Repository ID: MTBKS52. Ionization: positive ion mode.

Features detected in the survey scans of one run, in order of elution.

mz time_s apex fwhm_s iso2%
506.348 855 3.0e1 4 -
628.360 855 2.9e1 4 -
726.888 855 2.7e1 4 -
849.309 855 2.5e1 5 -
790.502 855 2.2e1 4 -
571.247 855 2.1e1 4 -
649.406 855 6.9e1 9 -
383.190 855 4.2e1 7 -
727.405 855 3.3e1 5 -
725.414 855 3.0e1 7 -
1421.937 855 2.9e1 5 -
1438.959 855 2.4e1 5 -
816.396 856 6.0e1 8 -
1097.149 856 5.4e1 5 -
1450.394 856 4.9e1 6 -
831.288 856 4.5e1 8 -
868.302 856 3.7e1 4 -
514.405 856 3.6e1 4 -
1478.840 856 3.5e1 4 -
1093.647 856 2.9e1 5 -
587.342 856 2.9e1 4 -
609.368 856 2.4e1 5 -
635.427 856 2.4e1 3 -
692.413 856 2.4e1 4 -
1452.864 856 2.2e1 3 -
1578.769 856 1.9e1 6 -
807.390 856 4.5e1 8 -
766.382 856 4.3e1 6 -
261.220 856 3.8e1 5 -
505.348 856 3.8e1 5 -
489.351 856 3.2e1 5 -
665.405 856 2.8e1 7 -
407.275 856 2.4e1 5 -
569.333 856 2.4e1 5 -
767.886 856 2.2e1 5 -
761.370 856 2.0e1 9 -
1445.927 857 7.1e1 6 -
386.691 857 2.5e1 4 -
830.370 857 1.9e1 4 -
869.314 857 4.4e1 9 -
140.998 857 3.0e1 2 -
1451.392 857 2.6e1 3 -
1577.755 857 2.5e1 4 -
354.277 858 3.1e1 3 -
435.272 858 2.7e1 5 -
851.304 858 2.1e1 7 -
335.150 858 5.3e1 4 -
561.334 858 3.1e1 4 -
871.305 858 2.6e1 5 -
587.408 858 2.5e1 5 -
263.236 859 8.3e1 6 -
335.156 859 5.4e1 5 -
1477.848 859 4.5e1 7 -
631.395 859 4.1e1 7 -
417.250 859 3.7e1 7 -
632.406 859 3.7e1 2 -
654.410 859 3.4e1 5 -
291.200 859 3.1e1 6 -
381.246 859 2.7e1 5 -
991.569 859 2.0e1 4 -
223.989 859 2.0e1 7 -
514.397 859 1.9e1 4 -
765.376 859 7.6e1 4 -
355.281 859 7.2e1 5 -
181.124 859 5.4e1 4 -
660.445 859 4.3e1 5 -
695.436 859 3.4e1 5 -
343.230 859 3.3e1 6 -
689.404 859 2.2e1 4 -
145.953 859 2.1e1 3 -
586.439 859 1.9e1 4 -
317.208 860 6.7e1 4 -
598.402 860 6.1e1 7 -
655.399 860 5.2e1 4 -
547.389 860 3.5e1 3 -
640.413 860 3.2e1 5 -
625.325 860 2.0e1 5 -
273.179 860 2.0e1 4 -
317.212 860 6.4e1 8 -
598.393 860 5.9e1 5 -
365.246 860 3.3e1 5 -
233.154 860 2.8e1 5 -
645.415 860 2.1e1 2 -
575.393 860 2.0e1 3 -
597.389 861 7.2e1 6 -
184.984 861 5.7e1 6 -
167.107 861 5.4e1 7 -
243.887 861 3.7e1 5 -
639.395 861 3.3e1 5 -
541.189 862 2.1e1 4 -
142.993 862 2.0e1 5 -
186.976 863 2.8e1 4 -
115.966 863 2.7e1 30 -
384.183 865 2.1e1 4 -
241.885 865 2.0e1 4 -
443.338 865 1.9e1 6 -
243.885 865 4.7e1 6 -
399.307 867 2.7e1 7 -
355.281 867 3.0e1 6 -
599.418 868 3.1e1 4 -
618.420 868 2.5e1 7 -
145.956 869 3.0e1 11 -
592.577 869 1.9e1 6 -
141.984 870 4.1e1 18 -
284.912 870 2.4e1 10 -
639.121 870 2.3e1 8 -
223.988 870 2.0e1 6 -
245.884 870 2.5e1 4 -
302.977 870 1.9e1 3 -
270.096 871 5.7e1 11 -
140.994 871 3.9e1 6 -
337.278 871 3.2e1 11 -
483.278 871 2.1e1 6 -
367.194 872 5.5e1 4 -
145.957 872 2.5e1 14 -
369.180 872 2.5e1 5 -
142.989 873 2.2e1 27 -
540.198 874 3.0e1 18 -
542.183 874 1.9e1 9 -
613.207 874 2.3e1 5 -
608.601 874 1.9e1 10 -
270.099 875 5.7e1 2 -
337.272 876 2.3e1 4 -
165.992 876 2.3e1 19 -
142.994 876 2.2e1 5 -
100.013 876 2.0e1 13 -
284.914 876 2.6e1 6 -
638.430 876 2.0e1 5 -
506.255 877 4.8e1 10 -
245.880 878 2.4e1 5 -
763.459 878 2.5e1 4 -
592.596 878 2.0e1 4 -
243.886 879 5.1e1 7 -
140.996 879 4.9e1 21 -
182.967 879 2.9e1 18 -
510.501 879 1.9e1 3 -
965.541 880 2.1e1 4 -
466.426 880 1.9e1 5 -
186.981 881 3.5e1 15 -
483.267 881 2.9e1 18 -
781.265 881 2.5e1 4 -
367.625 881 4.8e1 4 -
140.999 881 4.2e1 5 -
683.366 881 3.8e1 3 -
389.135 881 2.3e1 3 -
604.578 881 2.0e1 7 -
738.396 882 4.9e1 2 -
271.090 882 4.7e1 4 -
780.259 882 2.7e1 5 -
613.221 882 1.9e1 11 -
967.563 882 1.9e1 4 -
601.420 882 6.6e1 4 -
691.438 882 6.5e1 3 -
656.433 882 3.8e1 3 -
383.680 882 3.2e1 2 -
269.079 882 2.5e1 10 -
608.615 882 2.1e1 4 -
494.462 882 2.0e1 5 -
618.430 883 3.8e1 6 -
624.318 883 3.3e1 5 -
765.370 883 2.7e1 4 -
550.527 883 2.4e1 9 -
812.392 883 2.1e1 4 -
754.513 883 2.0e1 5 -
383.185 883 7.6e1 9 -
600.413 883 6.7e1 4 -
384.182 883 4.7e1 8 -
625.320 883 4.6e1 8 -
498.307 883 2.9e1 3 -
619.418 883 2.2e1 4 -
547.401 884 6.5e1 5 -
673.427 884 5.6e1 7 -
633.415 884 5.5e1 4 -
599.413 884 5.4e1 6 -
314.277 884 4.8e1 6 -
811.374 884 4.7e1 5 43
354.332 884 3.0e1 3 -
182.963 884 2.9e1 4 -
269.176 884 4.0e1 4 -
354.338 884 2.6e1 4 -
485.292 885 3.7e1 8 -
431.222 885 3.0e1 4 -
271.094 885 4.8e1 13 -
312.262 885 3.2e1 10 -
564.557 885 2.5e1 5 -
594.600 885 1.9e1 9 -
767.439 886 2.7e1 4 -
270.602 886 2.2e1 4 -
607.176 886 2.0e1 6 -
576.549 886 1.9e1 4 -
540.193 887 4.0e1 13 -
527.235 887 2.6e1 12 -
639.130 887 3.0e1 9 -
245.883 887 2.7e1 8 -
687.130 887 2.2e1 4 -
270.097 888 8.0e1 13 -
449.267 888 4.5e1 9 -
559.399 888 3.0e1 5 -
530.383 888 5.6e1 6 -
543.199 888 3.7e1 14 -
506.470 888 3.4e1 8 -
538.532 888 2.1e1 6 -
1023.478 888 2.0e1 6 -
590.570 888 1.9e1 7 -
965.530 889 2.0e1 6 -
967.549 889 2.9e1 9 -
467.273 890 6.3e1 26 -
354.334 890 4.5e1 4 -
625.307 890 2.7e1 4 -
600.421 890 2.7e1 4 -
454.224 890 6.3e1 4 -
692.466 890 2.9e1 3 -
630.595 890 2.2e1 10 -
548.520 890 2.0e1 4 -
534.503 890 1.9e1 7 -
851.537 891 4.2e1 4 -
542.199 891 3.6e1 10 -
284.911 891 3.1e1 13 -
869.553 891 2.4e1 4 -
687.123 891 2.0e1 3 -
633.419 891 3.0e1 6 -
376.317 891 2.6e1 5 -
527.243 891 2.4e1 5 -
987.513 891 2.1e1 4 -
548.509 891 2.1e1 8 -
576.540 891 1.9e1 4 -
455.224 892 3.1e1 6 -
989.530 892 3.1e1 16 -
291.606 892 2.5e1 4 -
433.229 892 2.5e1 5 -
576.554 892 2.4e1 4 -
568.573 892 2.1e1 9 -
588.554 892 1.9e1 5 -
546.491 892 1.9e1 3 -
245.879 892 3.8e1 6 -
483.275 892 2.4e1 5 -
290.609 892 2.2e1 16 -
312.263 892 2.2e1 4 -
552.554 893 2.4e1 9 -
685.122 893 2.2e1 11 -
449.260 893 5.0e1 7 -
352.178 893 2.5e1 5 -
602.563 893 2.2e1 4 -
165.991 893 2.1e1 10 -
633.407 894 3.2e1 6 -
615.409 894 2.8e1 5 -
144.984 894 2.7e1 5 -
302.982 894 4.8e1 4 -
485.288 894 4.6e1 15 -
599.408 894 4.4e1 18 -
608.608 894 2.8e1 11 -
617.416 895 4.3e1 10 -
182.964 895 3.6e1 7 -
601.426 895 3.5e1 5 -
520.487 895 2.6e1 5 -
138.979 895 2.0e1 3 -
141.983 895 6.5e1 12 -
270.093 895 5.6e1 4 -
594.597 896 2.9e1 8 -
534.495 896 2.4e1 7 -
684.150 896 2.0e1 5 -
140.997 897 6.1e1 6 -
641.115 897 2.7e1 7 -
767.448 897 2.6e1 12 -
600.408 897 5.5e1 6 -
648.644 897 2.2e1 26 -
604.589 897 2.2e1 3 -
579.199 898 2.0e1 5 -
526.534 898 1.9e1 3 -
550.526 898 3.6e1 9 -
165.994 898 3.0e1 3 -
496.485 898 2.6e1 10 -
223.992 898 2.6e1 10 -
899.534 898 2.5e1 3 -
620.608 899 3.3e1 11 -
606.595 899 3.1e1 9 -
540.199 899 2.8e1 9 -
594.609 899 2.6e1 6 -
186.983 900 4.9e1 11 -
165.990 900 4.5e1 7 -
527.236 900 3.2e1 8 -
552.550 900 2.8e1 4 -
156.991 900 2.4e1 3 -
534.508 900 2.2e1 4 -
483.278 900 1.9e1 3 -
429.266 900 4.6e1 5 -
566.560 900 3.8e1 9 -
271.096 900 2.8e1 5 -
590.571 900 2.6e1 3 -
480.455 900 2.2e1 15 -
302.979 901 5.7e1 21 -
449.263 901 3.7e1 5 -
562.529 901 2.4e1 10 -
650.654 901 2.4e1 14 -
540.544 901 2.3e1 4 -
506.473 901 3.0e1 15 -
524.519 901 3.0e1 5 -
523.503 901 2.1e1 9 -
101.073 902 3.9e1 16 -
582.583 902 2.6e1 5 -
824.541 902 2.5e1 4 -
596.605 902 2.3e1 7 -
263.241 902 6.2e1 3 -
284.912 902 4.5e1 28 -
340.163 902 3.8e1 5 -
341.163 902 3.2e1 4 -
594.598 902 2.8e1 4 -
790.522 902 2.2e1 4 -
433.226 902 2.2e1 7 -
588.550 902 1.9e1 5 -
737.466 903 5.3e1 5 -
592.572 903 3.4e1 6 -
335.169 903 3.1e1 3 -
580.578 903 3.1e1 15 -
496.492 903 2.6e1 7 -
304.978 903 2.2e1 5 -
616.402 903 2.2e1 7 -
542.210 903 3.9e1 11 -
552.539 903 3.2e1 4 -
377.327 903 3.1e1 3 -
632.612 903 3.0e1 7 -
520.492 903 2.7e1 4 -
582.230 903 2.5e1 6 -
336.329 904 5.3e1 6 -
543.200 904 4.9e1 9 -
114.015 904 3.2e1 23 -
634.626 904 2.9e1 9 -
648.630 904 2.7e1 3 -
467.281 904 5.0e1 3 -
100.958 904 2.8e1 12 -
518.467 904 2.2e1 18 -
138.980 905 3.3e1 9 -
482.463 905 3.0e1 9 -
604.574 905 2.8e1 8 -
304.975 905 2.2e1 11 -
245.883 905 4.3e1 15 -
554.425 905 3.3e1 4 -
603.411 905 3.0e1 5 -
520.480 905 2.2e1 3 -
535.491 905 2.0e1 3 -
975.570 906 7.2e1 5 -
223.988 906 3.8e1 13 -
453.785 906 3.5e1 16 -
603.401 906 3.3e1 5 -
773.528 906 2.0e1 3 -
607.606 906 1.9e1 3 -
609.267 906 6.3e1 4 -
142.990 906 4.5e1 29 -
592.579 906 3.8e1 4 -
620.257 906 3.4e1 3 -
614.567 906 2.2e1 5 -
146.987 906 1.9e1 5 -
100.011 907 7.1e1 36 -
539.198 907 5.9e1 9 -
730.508 907 4.3e1 6 -
508.477 907 3.1e1 5 -
641.129 907 3.0e1 8 -
385.197 907 2.7e1 5 -
512.515 907 2.4e1 12 -
167.990 907 2.4e1 8 -
492.453 907 2.1e1 11 -
386.205 907 2.1e1 4 -
103.958 907 2.0e1 8 -
713.479 907 5.7e1 4 -
643.248 907 5.3e1 4 -
551.430 907 4.1e1 3 -
101.009 907 3.8e1 35 -
265.253 907 3.3e1 5 -
534.418 907 2.7e1 4 -
286.910 907 2.1e1 10 -
667.367 907 2.0e1 4 -
559.388 908 3.9e1 6 -
534.495 908 3.3e1 6 -
582.222 908 2.8e1 5 -
991.541 908 2.8e1 16 -
244.889 908 2.1e1 3 -
498.501 908 1.9e1 3 -
182.965 908 5.2e1 22 -
291.272 908 2.8e1 4 -
871.500 908 2.0e1 2 -
635.640 908 1.9e1 3 -
733.446 909 6.5e1 6 -
467.269 909 6.0e1 5 -
624.638 909 3.3e1 7 -
100.960 909 3.0e1 17 -
117.964 909 2.4e1 4 -
516.346 909 1.9e1 3 -
733.456 909 6.5e1 4 -
538.531 909 3.7e1 15 -
664.661 910 2.6e1 4 -
494.473 910 2.6e1 18 -
115.966 910 6.4e1 39 -
554.424 910 3.6e1 3 -
508.487 910 2.9e1 6 -
580.212 910 2.5e1 5 -
190.003 910 2.3e1 5 -
687.131 910 2.3e1 5 -
646.617 910 2.2e1 4 -
314.281 911 6.2e1 6 -
562.537 911 3.9e1 5 -
